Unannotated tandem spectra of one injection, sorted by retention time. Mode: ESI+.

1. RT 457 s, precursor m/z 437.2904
Vs > 60 %: 403.282. S 25–60 %: 349.200. M 5–25 %: 404.285; 332.190; 419.269; 195.028; 404.339; 385.259; 184.072; 204.113; 309.104; 427.210; 295.087; 375.285; 322.189; 241.009; 136.117; 267.299; 354.148; 355.173; 275.169; 186.080; 221.115; 405.283; 104.107; 205.061; 247.087; 403.342.

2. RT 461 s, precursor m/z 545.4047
Vs > 60 %: 545.404. M 5–25 %: 355.223; 485.302; 341.709; 443.355; 256.921; 295.120; 370.672; 150.131; 404.280; 163.143; 377.045; 285.154; 287.130; 307.183; 351.191; 283.175; 489.321; 153.077; 345.172; 384.255; 483.182; 433.334; 375.180; 303.192; 487.334; 382.330; 417.015.

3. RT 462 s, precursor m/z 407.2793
Vs > 60 %: 407.276. S 25–60 %: 281.174. M 5–25 %: 184.071; 295.153; 311.186; 173.136; 121.106; 221.126; 135.086; 323.200; 146.043; 161.130; 119.086; 298.170; 189.122; 401.304; 104.111; 137.131; 153.136; 124.997; 344.233; 333.278; 139.075; 150.063; 150.139; 213.135; 259.210; 253.244.

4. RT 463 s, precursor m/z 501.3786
Vs > 60 %: 501.376. M 5–25 %: 471.294; 485.344. W ≤ 5 %: 464.121; 433.288; 277.225; 339.131; 119.049; 169.096; 442.278; 498.263; 208.130; 340.015; 436.160; 104.965; 373.170; 300.922; 305.145; 453.185; 105.071; 297.123; 179.147; 345.349; 466.271; 314.191; 433.189; 473.328; 233.219.

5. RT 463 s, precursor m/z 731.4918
Vs > 60 %: 355.224. S 25–60 %: 184.073; 356.224. M 5–25 %: 399.255; 273.142; 357.221; 515.774; 185.077; 401.254; 200.109; 355.287; 251.142; 262.922; 274.142; 337.180; 401.285; 261.165; 307.140; 379.215; 199.069; 533.179; 487.210; 269.075; 624.323; 257.164; 353.260; 393.303; 407.278.

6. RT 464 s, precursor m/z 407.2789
Vs > 60 %: 407.275. S 25–60 %: 149.021. M 5–25 %: 149.130; 373.267; 135.079; 357.271; 166.076; 203.147; 306.132; 181.155; 204.138; 165.100; 177.130; 239.136; 271.197; 180.144; 209.152; 123.078; 175.110; 277.198; 311.193; 367.169; 121.105; 139.072; 217.078; 289.207; 295.146; 163.111.

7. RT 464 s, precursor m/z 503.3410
Vs > 60 %: 501.370. S 25–60 %: 471.297; 445.258; 104.967; 472.316; 197.033; 485.332; 453.213; 164.150. M 5–25 %: 277.211; 299.192; 319.151; 433.206; 464.355; 472.357; 481.130; 224.962; 311.174; 293.170; 153.064; 347.255; 174.140; 289.213; 401.239; 101.093; 268.934; 391.201; 435.228.

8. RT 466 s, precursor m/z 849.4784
Vs > 60 %: 849.471. S 25–60 %: 184.071. M 5–25 %: 846.573; 847.584; 766.170; 434.726; 515.272; 311.933; 130.058; 243.043; 433.711; 518.270; 846.500; 137.059; 632.144; 794.515; 204.044; 345.656; 447.895; 731.449; 369.890; 121.105; 452.871; 495.268; 573.397; 478.333; 413.227; 545.156.

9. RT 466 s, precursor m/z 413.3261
Vs > 60 %: 413.324. M 5–25 %: 367.191; 150.129; 368.199. W ≤ 5 %: 99.980; 145.062; 254.938; 131.087; 210.053; 271.118; 217.056; 196.079; 119.085; 369.172; 323.144; 172.054; 135.116; 163.044; 183.141; 175.152; 221.127; 217.106; 257.231; 109.106; 184.069; 207.049; 231.084; 403.209.

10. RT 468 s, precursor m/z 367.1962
Vs > 60 %: 367.195; 169.057; 105.072. S 25–60 %: 275.101; 107.019; 281.162; 123.080; 189.051; 245.089; 156.061; 177.123; 202.060; 249.079; 149.012; 165.016; 180.156; 182.025; 101.950; 107.079; 133.030; 152.015; 145.036; 205.053; 145.097; 187.029; 229.062; 133.100; 197.050.

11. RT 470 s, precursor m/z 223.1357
Vs > 60 %: 131.001. S 25–60 %: 112.988; 117.070. M 5–25 %: 149.011; 150.014; 130.090; 91.055; 105.067; 125.100; 149.099; 186.118; 197.047; 109.891; 171.032; 157.101; 132.009; 101.946; 139.117; 115.053; 149.141; 105.082; 118.074; 129.067; 169.029; 133.076; 131.084; 98.985; 147.119.

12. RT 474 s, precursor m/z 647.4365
Vs > 60 %: 343.195. S 25–60 %: 344.198; 361.204. M 5–25 %: 647.442; 184.077; 157.103; 211.017; 645.667; 361.258; 197.081; 199.075; 368.156; 429.326; 217.108; 511.261; 292.180; 243.947; 385.251; 289.151; 442.279; 217.161; 363.307; 251.124; 333.231; 333.289; 459.273; 630.396; 299.172.

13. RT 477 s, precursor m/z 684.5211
Vs > 60 %: 684.516. M 5–25 %: 297.205; 319.193; 325.274; 385.272; 319.219; 388.259; 339.233; 516.403; 320.177; 407.760; 98.108; 119.084; 146.980; 177.128; 201.164; 195.178; 298.204; 337.893; 319.149; 323.179; 338.213; 403.276; 177.156; 214.961; 241.148; 244.096; 350.229.

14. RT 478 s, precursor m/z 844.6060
Vs > 60 %: 184.072. S 25–60 %: 844.598; 483.301. M 5–25 %: 826.576; 186.080; 443.778; 237.107; 425.257; 842.589; 370.086; 646.430; 439.095; 383.213; 481.254; 773.492; 132.109; 401.184; 496.314; 575.373; 386.270; 714.509; 480.229; 141.147; 648.459; 621.730; 842.520; 827.627; 647.442.

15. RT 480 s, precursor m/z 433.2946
Vs > 60 %: 415.287; 433.293. S 25–60 %: 416.284; 229.119; 387.218; 369.205; 431.255; 375.196. M 5–25 %: 262.045; 400.255; 109.069; 230.118; 199.008; 314.227; 413.249; 300.206; 431.307; 137.092; 195.072; 219.054; 330.404; 104.107; 201.105; 216.112; 299.202; 357.206; 293.110; 351.189.

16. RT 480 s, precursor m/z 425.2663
Vs > 60 %: 393.238. S 25–60 %: 394.245. M 5–25 %: 189.014; 184.067; 350.279; 127.112; 183.031; 223.078; 303.268; 340.339; 365.161; 394.473; 395.263; 361.281; 145.100; 370.210; 185.080; 274.117; 179.140; 363.295; 105.070; 301.143; 351.282; 364.291; 408.208; 373.126; 231.064; 139.056.

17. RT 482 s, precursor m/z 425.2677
Vs > 60 %: 393.237. S 25–60 %: 363.290. M 5–25 %: 220.937; 331.270; 394.238; 125.060; 260.134; 259.073; 158.960; 171.120; 251.126; 139.065; 355.152; 407.215; 363.853; 177.009; 369.202; 166.058; 372.199; 191.145; 164.146; 309.125; 179.143; 395.249; 138.098; 226.027; 265.136; 337.206.

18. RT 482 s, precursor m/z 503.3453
Vs > 60 %: 503.341. M 5–25 %: 471.312; 363.288; 151.147; 404.328; 218.071; 433.279; 473.343; 184.074; 111.117; 395.168; 401.280; 344.883; 472.316; 240.203; 255.097; 388.232; 473.285; 136.998; 445.272; 389.229; 179.187; 354.267; 128.112; 501.295; 249.187; 429.239; 372.253.

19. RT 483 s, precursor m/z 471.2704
Vs > 60 %: 385.272; 403.281. M 5–25 %: 363.300; 404.284; 386.280; 143.022; 195.038; 261.143; 294.310; 367.195; 195.097; 364.355; 187.007; 277.259; 307.237; 403.324; 363.231; 409.205; 205.124; 217.044; 405.295; 469.319; 430.276; 387.290; 451.239; 385.221; 277.176; 390.239.

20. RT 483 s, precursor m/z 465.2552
Vs > 60 %: 447.239. S 25–60 %: 448.249; 294.311; 465.249; 419.246. M 5–25 %: 463.292; 463.363; 371.217; 349.173; 447.316; 332.799; 281.112; 239.060; 125.018; 423.259; 447.703; 307.228; 349.229; 404.240; 175.151; 104.107; 315.191; 172.009; 259.063; 353.177; 407.174; 184.080; 370.221.

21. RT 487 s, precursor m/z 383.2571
Vs > 60 %: 323.229; 289.875; 140.989; 186.224; 121.097; 325.222; 214.259; 95.047; 183.057; 213.054; 285.255; 234.141; 105.065; 270.320; 175.106; 317.161; 123.116; 324.322; 124.083. S 25–60 %: 314.212; 349.281; 157.099; 299.233; 144.997; 139.032; 221.085; 239.088; 273.142.

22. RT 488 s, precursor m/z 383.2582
Vs > 60 %: 383.254; 158.195. S 25–60 %: 186.222; 109.104; 223.926; 313.199; 152.113; 326.167; 343.186; 313.224; 296.198; 255.113; 324.322; 281.173; 215.256; 194.125. M 5–25 %: 310.295; 229.162; 314.202; 174.130; 345.257.

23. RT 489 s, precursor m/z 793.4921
Vs > 60 %: 283.203; 631.432; 184.071; 331.228. S 25–60 %: 133.100; 493.280; 357.241; 632.436; 383.259; 135.081; 187.146; 129.068; 265.190; 161.136; 105.071; 131.086. M 5–25 %: 284.207; 169.099; 119.084; 171.116; 199.114; 175.111; 136.117; 173.134; 199.151; 494.281; 201.128; 145.100.

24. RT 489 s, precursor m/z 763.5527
Vs > 60 %: 383.255. S 25–60 %: 403.281; 384.259. M 5–25 %: 404.287; 407.277; 401.294; 385.280; 705.438; 401.211; 405.310; 186.080; 399.231; 761.492; 400.233; 202.102; 185.107; 191.142; 312.135; 385.325; 402.260; 540.471; 383.822; 519.665; 750.488; 279.124; 293.062; 256.118; 331.178.

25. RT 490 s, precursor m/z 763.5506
Vs > 60 %: 383.253; 403.280. S 25–60 %: 384.260. M 5–25 %: 184.074; 721.254; 385.263; 595.296; 475.353; 660.292; 445.242; 385.292; 496.341; 351.225; 405.281; 402.285; 595.446; 401.254; 407.262; 447.084; 401.220; 449.228; 299.195; 739.279; 404.284; 352.898; 383.888; 540.479; 405.337.

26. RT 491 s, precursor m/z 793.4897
Vs > 60 %: 184.073. S 25–60 %: 357.239; 631.451; 383.254. M 5–25 %: 433.287; 413.312; 281.188; 655.426; 283.203; 361.162; 119.082; 479.191; 125.091; 145.103; 284.203; 128.044; 179.808; 577.350; 175.105; 146.106; 199.131; 200.146; 401.232; 481.363; 255.179; 367.266; 387.272; 465.850.

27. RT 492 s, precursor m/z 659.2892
Vs > 60 %: 659.286. M 5–25 %: 383.259; 363.232; 276.933; 149.099; 449.071; 535.336; 355.193; 446.713; 171.120; 347.286; 184.072; 214.136; 158.963; 391.170; 465.008; 449.257; 455.250; 434.270; 300.891; 365.137; 207.103; 641.404; 329.228; 477.393; 323.182; 348.184; 656.558.

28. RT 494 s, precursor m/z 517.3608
Vs > 60 %: 517.361. S 25–60 %: 499.363; 250.185; 515.394; 306.194; 515.354. M 5–25 %: 389.305; 396.223; 97.102; 173.079; 184.070; 184.891; 358.137; 185.045; 104.968; 153.124; 158.976; 459.295; 156.051; 168.112; 371.168; 377.372; 393.265; 483.267; 125.134; 469.808; 515.261; 267.030.

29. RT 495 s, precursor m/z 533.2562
Vs > 60 %: 533.255; 515.244. S 25–60 %: 516.249. M 5–25 %: 517.250; 518.231; 505.255; 500.219; 489.270; 477.268. W ≤ 5 %: 430.845; 506.265; 269.144; 486.193; 518.038; 120.092; 505.433; 513.315; 519.233; 310.892; 461.224; 504.208; 515.112; 269.203; 470.878; 530.371; 431.316; 476.257; 261.909.

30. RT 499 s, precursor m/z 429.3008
Vs > 60 %: 411.286. S 25–60 %: 412.291; 429.298. M 5–25 %: 158.973; 427.332; 98.977; 413.290; 303.122; 296.948; 408.774; 147.119; 104.107; 109.060; 263.053; 133.097; 301.137; 315.164; 155.157; 391.315; 427.293; 287.083; 184.074; 235.132; 315.132; 175.143; 311.298; 152.052; 314.202.

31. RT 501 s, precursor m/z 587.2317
Vs > 60 %: 587.228. M 5–25 %: 543.240; 527.206; 365.244; 500.220; 483.223; 511.176; 447.286; 511.217; 544.230. W ≤ 5 %: 482.221; 564.858; 373.167; 193.084; 249.191; 545.309; 248.237; 374.260; 177.124; 512.224; 347.183; 147.118; 571.361; 401.771; 464.346; 544.251; 104.105; 247.081.

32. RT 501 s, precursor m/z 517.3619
Vs > 60 %: 517.361. M 5–25 %: 95.086; 515.349; 379.173; 184.071; 420.265; 515.396; 262.921; 135.121; 121.117; 339.245; 460.006; 499.375; 107.970; 249.106; 503.417; 125.129; 248.111; 202.063; 323.140; 147.118; 389.300; 385.137; 459.260; 485.327; 315.180; 500.349; 218.024.

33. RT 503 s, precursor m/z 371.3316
Vs > 60 %: 135.117. S 25–60 %: 101.061; 137.129; 154.032; 105.070; 258.103; 284.097; 250.096; 162.140; 294.146; 121.103; 260.096; 315.258; 317.215; 369.199; 212.077; 95.084; 244.071; 160.124; 229.077; 140.027; 239.094; 231.073; 107.089; 128.978; 130.998; 221.094; 191.175.

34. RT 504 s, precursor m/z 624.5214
Vs > 60 %: 624.521. M 5–25 %: 165.164; 622.392; 191.142; 310.198; 213.116; 593.629; 368.277; 208.168; 180.196; 232.164; 341.173; 621.261; 290.147; 357.147; 383.195; 303.123; 338.348; 107.970; 181.154; 227.181; 622.537; 621.381; 445.273; 458.280; 565.342; 189.164; 355.258.

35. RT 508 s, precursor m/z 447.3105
Vs > 60 %: 447.309. S 25–60 %: 415.282. M 5–25 %: 383.258; 416.283; 384.261; 417.295; 418.302; 108.053; 361.287; 184.085; 400.265; 204.128; 230.127; 242.117; 229.066; 247.135. W ≤ 5 %: 144.105; 161.133; 358.209; 361.259; 386.271; 355.157; 147.114; 377.861; 260.083; 342.144; 401.245; 204.102.

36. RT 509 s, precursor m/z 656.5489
Vs > 60 %: 656.547. M 5–25 %: 654.536; 191.142; 163.069; 478.718; 237.160; 297.227; 218.039; 294.934; 208.174; 159.116; 151.143; 341.367; 193.162; 612.950; 145.067; 145.047; 263.177; 117.088; 249.172; 144.102; 235.148; 295.196; 262.918; 204.125; 311.176; 411.176; 213.124.

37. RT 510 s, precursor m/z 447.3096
Vs > 60 %: 447.308; 415.283. S 25–60 %: 383.254. M 5–25 %: 325.226; 417.295; 99.039; 400.261; 174.924; 276.977; 280.079; 175.072; 361.270; 337.199; 297.268; 357.207; 339.297; 216.110; 381.291; 392.212; 363.235; 387.218; 428.395; 243.137; 416.283; 127.112; 340.368; 401.273; 230.121.

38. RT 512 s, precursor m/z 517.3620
Vs > 60 %: 517.359. M 5–25 %: 485.329; 447.311; 515.354; 363.239; 104.970; 199.134; 102.951; 233.089; 453.325; 184.080; 159.966; 381.301; 385.278; 423.200; 255.934; 200.964; 429.305; 515.319; 243.059; 243.944; 475.228; 448.319; 294.939; 363.193; 424.334; 502.475; 295.120.

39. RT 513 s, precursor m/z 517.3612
Vs > 60 %: 517.354. M 5–25 %: 515.375; 97.101; 515.318; 234.135; 247.253; 251.035; 294.139; 183.068; 431.360; 334.245; 486.336; 485.275; 238.061; 460.236; 158.960; 149.094; 183.117; 369.260; 448.292; 515.467; 124.076; 304.885; 289.252; 447.294; 500.343; 478.329; 259.117.

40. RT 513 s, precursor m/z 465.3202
Vs > 60 %: 465.316; 447.305. S 25–60 %: 400.257; 385.273; 295.314; 448.316; 445.368; 416.284; 177.091; 433.292; 403.358. M 5–25 %: 332.193; 417.287; 463.345; 399.370; 347.212; 121.097; 150.097; 159.078; 461.287; 125.060; 128.078; 137.059; 203.108; 200.107; 403.816; 221.121; 251.167.

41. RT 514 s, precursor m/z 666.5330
Vs > 60 %: 666.526. M 5–25 %: 663.399; 499.263; 664.551; 239.091; 341.175; 179.149; 284.932; 291.265; 337.271; 309.044; 341.274; 187.151; 241.179; 205.155; 345.256; 221.165; 282.191; 275.227; 603.456; 664.396; 305.176; 479.257; 627.440; 249.155; 285.278; 318.893; 397.279.

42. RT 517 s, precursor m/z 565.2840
Vs > 60 %: 565.278. S 25–60 %: 158.963. M 5–25 %: 515.239; 547.272; 332.930; 563.411; 423.229; 493.269; 226.955; 195.037; 379.135; 261.240; 402.766; 293.134; 399.291; 562.421; 251.093; 530.570; 563.295; 397.238; 503.413; 343.803; 527.339; 335.189; 507.606; 394.300; 413.308; 562.568.

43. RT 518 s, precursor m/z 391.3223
Vs > 60 %: 179.143. M 5–25 %: 180.144; 123.081; 161.132; 391.318; 109.103; 335.259; 291.242; 207.170; 135.077; 193.157; 95.086; 147.115; 184.071; 137.127; 359.297. W ≤ 5 %: 176.118; 93.069; 145.097; 119.084; 135.121; 303.233; 165.127; 323.140; 124.998; 293.219; 183.122; 121.102.

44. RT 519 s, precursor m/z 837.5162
Vs > 60 %: 837.509; 184.070; 431.312. S 25–60 %: 520.295. M 5–25 %: 433.323; 775.478; 835.497; 434.301; 501.369; 680.491; 185.078; 428.271; 661.444; 226.953; 652.456; 779.538; 833.595; 430.758; 451.209; 104.105; 158.959; 294.940; 431.357; 432.315; 761.519; 433.291; 433.309; 218.924.

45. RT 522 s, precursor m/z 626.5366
Vs > 60 %: 626.538. S 25–60 %: 624.524. M 5–25 %: 200.951; 624.648; 312.224; 311.223; 283.194; 159.114; 163.156; 218.919; 267.124; 311.297; 340.347; 624.404; 145.048; 175.112; 384.248; 150.127; 227.199; 285.942; 313.230; 387.297; 152.145; 190.164; 216.933; 257.249; 371.168; 395.704.

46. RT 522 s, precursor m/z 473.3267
Vs > 60 %: 473.323. S 25–60 %: 441.301; 442.307. M 5–25 %: 409.278; 471.332; 247.053; 158.964; 269.069; 304.122; 431.391; 164.108; 268.942; 329.179; 339.315; 315.089; 336.225; 135.003; 443.302; 464.342; 405.202; 444.304; 226.953; 456.314; 184.888; 348.152; 429.294; 307.222; 361.145.

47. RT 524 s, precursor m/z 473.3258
Vs > 60 %: 473.323; 441.298. M 5–25 %: 413.302; 150.076; 209.143; 317.254; 471.324; 322.318; 193.084; 209.120; 182.904; 410.281; 442.305; 173.029; 200.947; 232.986; 150.129; 181.100; 334.250; 359.249; 406.380; 417.358; 287.188; 383.215; 387.285; 185.102; 277.166; 184.893.

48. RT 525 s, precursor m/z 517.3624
Vs > 60 %: 517.361. M 5–25 %: 499.355; 485.333; 237.111; 116.020; 218.063; 428.152; 486.339; 107.964; 158.967; 400.237; 479.297; 149.131; 471.392; 197.073; 261.855; 195.175; 200.950; 268.110; 364.306; 477.376; 269.059; 285.148; 209.042; 244.946; 133.090; 479.259; 243.932.

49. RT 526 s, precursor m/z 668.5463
Vs > 60 %: 668.551. S 25–60 %: 325.205. M 5–25 %: 598.928; 223.175; 200.956; 666.511; 149.129; 598.900; 666.178; 485.049; 526.448; 354.115; 326.910; 479.363; 665.558; 174.948; 123.083; 337.167; 121.099; 331.153; 473.321; 539.879; 417.358; 339.176; 385.224; 598.917; 294.892; 347.220.

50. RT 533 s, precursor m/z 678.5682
Vs > 60 %: 678.571. M 5–25 %: 200.956; 208.182; 171.064; 189.172; 517.485; 349.258; 296.264; 207.169; 367.324; 389.328; 135.114; 643.294; 162.115; 226.947; 396.326; 197.084; 245.220; 247.166; 298.230; 366.303; 516.510; 640.279; 175.149; 365.307; 485.140; 237.221; 536.509.

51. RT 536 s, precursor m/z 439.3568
Vs > 60 %: 351.222; 95.088; 184.071; 288.924; 184.092; 158.968; 159.116; 371.259; 379.177; 284.291; 404.829; 199.033; 307.857; 109.100; 285.289; 436.369; 195.100. S 25–60 %: 437.288; 439.357; 235.096; 420.290; 293.127; 331.269; 306.214; 437.159; 235.129; 267.298; 271.244.

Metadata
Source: Acropora yongei
Instrument: maXis
Study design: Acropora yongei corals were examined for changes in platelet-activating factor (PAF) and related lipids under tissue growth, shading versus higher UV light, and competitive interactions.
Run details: extract: 70% methanol; material: coral tissue extract; method: C18 UPLC, positive ESI, maXis Q-TOF
Title: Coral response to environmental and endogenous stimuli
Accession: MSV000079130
